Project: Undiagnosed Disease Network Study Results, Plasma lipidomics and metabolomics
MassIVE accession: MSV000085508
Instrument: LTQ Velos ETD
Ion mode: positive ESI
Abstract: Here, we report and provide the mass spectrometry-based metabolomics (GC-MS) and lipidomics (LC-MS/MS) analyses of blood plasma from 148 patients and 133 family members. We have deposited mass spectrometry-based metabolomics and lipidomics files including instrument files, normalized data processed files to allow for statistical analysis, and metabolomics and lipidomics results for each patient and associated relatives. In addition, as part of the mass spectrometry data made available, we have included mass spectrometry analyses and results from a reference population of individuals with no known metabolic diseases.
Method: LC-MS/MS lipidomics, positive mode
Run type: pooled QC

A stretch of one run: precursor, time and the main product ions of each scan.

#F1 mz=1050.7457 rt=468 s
522.3085,100 529.3409,99 632.4549,23 625.3750,23 511.3342,17
504.3132,16 536.3209,6 543.3391,6 528.4750,4 523.2939,2

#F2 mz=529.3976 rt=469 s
512.4040,100 184.0257,23 511.4154,22 185.0309,5

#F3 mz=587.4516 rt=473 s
529.3152,100 569.5305,22 555.9174,13 551.3173,9 544.4705,8
527.4886,4 543.8043,3 570.5046,3 578.8578,3 522.3950,2
578.0210,2

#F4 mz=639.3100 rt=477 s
583.2490,100 527.1867,30 582.2463,22 639.3126,16 526.1844,14
394.0899,8 395.0921,7 393.0868,4 338.0272,4 471.1230,3
337.0234,3 339.0285,2

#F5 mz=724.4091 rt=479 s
638.2973,100 637.2793,49 706.5165,43 690.3262,27 664.5930,24
675.4217,17 577.7078,16 663.6282,15 666.5054,15 707.5656,11
519.4430,10 541.2892,10 665.6048,9 705.3889,8 662.5499,8
356.3973,7 390.3293,7 265.1730,6 478.5368,6 482.4577,6
545.4399,6 680.1359,6

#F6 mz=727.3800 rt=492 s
669.3315,100 613.2690,39 727.3868,25 670.3361,21 369.1827,12
614.2726,6 184.0736,5 557.2078,5 104.1070,2

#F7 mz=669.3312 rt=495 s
369.1830,100 613.2695,100 557.2073,54 669.3321,49 313.1203,28
181.0264,17 283.1095,11 245.0941,7 501.1443,4 339.1724,3
383.1986,3 227.0472,3 189.0315,3 353.1884,3

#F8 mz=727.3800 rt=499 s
669.3323,100 727.3888,38 613.2682,32 369.1812,7 398.1021,5
154.0203,4 515.4138,4 284.7742,4 167.0089,4 247.8028,4
96.8642,4 545.4701,4 335.6536,3 104.1068,3

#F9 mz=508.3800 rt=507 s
104.0089,100 490.2885,24 184.0947,14 449.2268,10 431.2222,8
489.3337,5 283.2339,4 240.0377,4 198.8831,3 447.2604,2
491.3795,2

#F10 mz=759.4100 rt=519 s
401.2091,100 184.0735,72 701.3582,43 283.2638,25 284.2663,11
245.0937,9 661.4333,7 371.1977,6 241.0627,4 416.0444,3
657.5540,3 133.0857,3 341.0231,3 301.1545,3 639.4546,3
299.0649,3 452.1064,3 185.0781,3 280.9390,2 134.0905,2
291.9411,2 162.8620,2

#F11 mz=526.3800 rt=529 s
184.0736,100 185.0771,39 186.0779,27 104.1069,5 526.3828,4
508.3677,4

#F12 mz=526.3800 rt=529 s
508.3553,100 184.0034,85 184.9925,36 186.0033,25 507.3764,15
509.4412,7 506.3466,4 327.1588,2

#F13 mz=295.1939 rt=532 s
277.1037,100 263.1443,56 235.1806,12 259.1762,11 245.1639,10
237.0329,8 170.9945,7 249.1675,7 123.0775,6 221.1404,6
197.1163,5 278.3040,5 199.1934,5 137.0021,5 181.1736,5
149.1490,5 180.1029,5 156.9912,4 207.1794,4 217.0111,4
211.0316,4 185.1076,4

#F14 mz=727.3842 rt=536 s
669.4026,100 642.3236,91 709.3023,72 710.5375,60 666.6024,54
668.5198,51 627.5803,42 335.2196,36 487.2310,35 629.3250,33
683.2126,30 646.8257,29 696.8664,28 626.3577,23 427.7422,23
643.5841,22 469.7485,21 607.0551,21 718.8395,21 639.5187,21
653.1157,20 471.1696,19

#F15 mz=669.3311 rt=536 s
369.1827,100 613.2690,96 557.2069,54 669.3314,43 313.1201,31
181.0262,18 283.1096,12 245.0941,7 383.1980,4 501.1434,4
189.0316,3 339.1721,3 227.0474,3 353.1881,3

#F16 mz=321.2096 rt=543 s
303.1796,100 195.0739,17 171.1041,10 120.9986,8 279.0579,8
293.1891,8 123.1126,7 149.1194,6 261.1105,6 95.1204,5
304.2377,5 133.0519,5 229.1532,5 250.2360,5 109.1367,4
285.1386,4 215.1597,4 185.1957,4 189.1579,4 297.9427,4
235.2527,4 233.0812,4

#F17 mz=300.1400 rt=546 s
283.2505,100 282.2935,35 240.0843,30 268.2183,15 264.2484,13
241.2656,13 112.9790,12 243.9390,12 270.2127,10 259.2025,8
236.1725,7 272.2870,7 227.0882,7 245.1341,5 226.2500,3
167.9923,2

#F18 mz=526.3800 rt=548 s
184.0735,100 104.1069,45 185.0770,38 526.3771,33 186.0778,26
105.1102,14 508.3669,11 343.3116,2 507.3644,2

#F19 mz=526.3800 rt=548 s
508.2928,100 507.3135,38 183.9736,26 184.9621,11 185.9882,6
506.3081,5

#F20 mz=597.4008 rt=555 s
219.1745,100

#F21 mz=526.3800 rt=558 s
184.0736,100 104.1070,46 185.0772,40 526.3775,31 186.0779,30
105.1103,14 508.3677,14 343.3107,2

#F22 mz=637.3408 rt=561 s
637.3420,100 353.1882,96 581.2826,95 525.2210,23 165.0314,14
297.1255,12 241.0629,7 229.0995,3 525.1537,3 239.0840,2
393.0868,2

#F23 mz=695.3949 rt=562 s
637.3422,100 581.2795,27 695.3881,20 353.1898,15 184.0739,6
104.1061,5 525.2044,5 581.6030,5 465.5123,4 447.8094,4
553.6136,4 421.6501,4 258.7918,4 212.0919,4 573.7812,4
319.8645,3 146.8822,3

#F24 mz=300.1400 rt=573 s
283.2445,100 282.2733,81 239.9524,47 240.9487,44 212.1895,40
255.1994,21 209.1392,18 219.2205,15 164.0996,14 257.1060,13
159.0194,10 199.0159,10 113.0397,9 246.1269,9 258.2503,8
183.0422,6 154.9846,5 254.2816,4 226.9289,4 125.0995,3
182.1894,3 259.0793,3

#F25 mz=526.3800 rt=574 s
508.3038,100 465.1514,40 509.3026,26 183.9601,13 185.0879,7
327.1349,7 283.1104,7 186.0871,5 466.1949,4 490.2594,3
517.7772,2 199.0636,2 506.3750,2

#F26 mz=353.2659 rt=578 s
335.1680,100 279.2229,29 317.1838,28 261.1048,25 151.0748,19
295.1529,17 109.0658,17 165.0254,15 191.0542,14 297.1701,12
179.1046,12 293.1635,11 193.0553,10 307.2019,10 123.1015,9
230.1111,8 243.2928,8 253.1407,8 137.0279,8 309.2355,7
95.1159,7 145.1869,7

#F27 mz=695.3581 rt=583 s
677.3898,100 637.2962,67 678.4137,38 457.2165,38 610.3364,38
657.2471,30 635.3904,19 597.2240,17 609.6590,17 621.4932,15
632.2235,14 559.2468,14 634.6255,14 639.4178,12 605.4429,9
562.8175,9 613.3832,9 429.3095,9 679.6761,9 433.4101,8
620.5470,8 667.6324,8

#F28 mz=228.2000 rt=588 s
193.0692,100 211.1015,93 175.0683,40 210.2289,18 151.0561,3
97.0534,3 95.0530,3 128.9834,3 109.0061,2

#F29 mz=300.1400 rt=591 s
283.1799,100 282.2012,81 265.1601,22 240.0751,21 149.0876,18
258.2656,17 254.3218,16 168.0499,16 243.1122,9 237.1934,9
224.1384,8 284.0144,8 110.0292,8 190.1154,7 264.1496,7
271.2579,6 208.9732,6 225.1683,5 99.0192,4 118.0746,3
272.2733,3 80.0410,2

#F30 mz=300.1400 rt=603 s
283.1880,100 282.2133,55 240.9102,27 240.0217,22 242.2153,16
207.9836,15 267.1518,13 223.0656,10 158.9720,9 265.2852,8
155.0649,7 256.2925,6 178.1223,6 215.0367,6 183.0677,5
124.0612,5 114.1088,4 195.1018,4 271.1167,4 269.1879,4
164.1595,3 199.0635,3
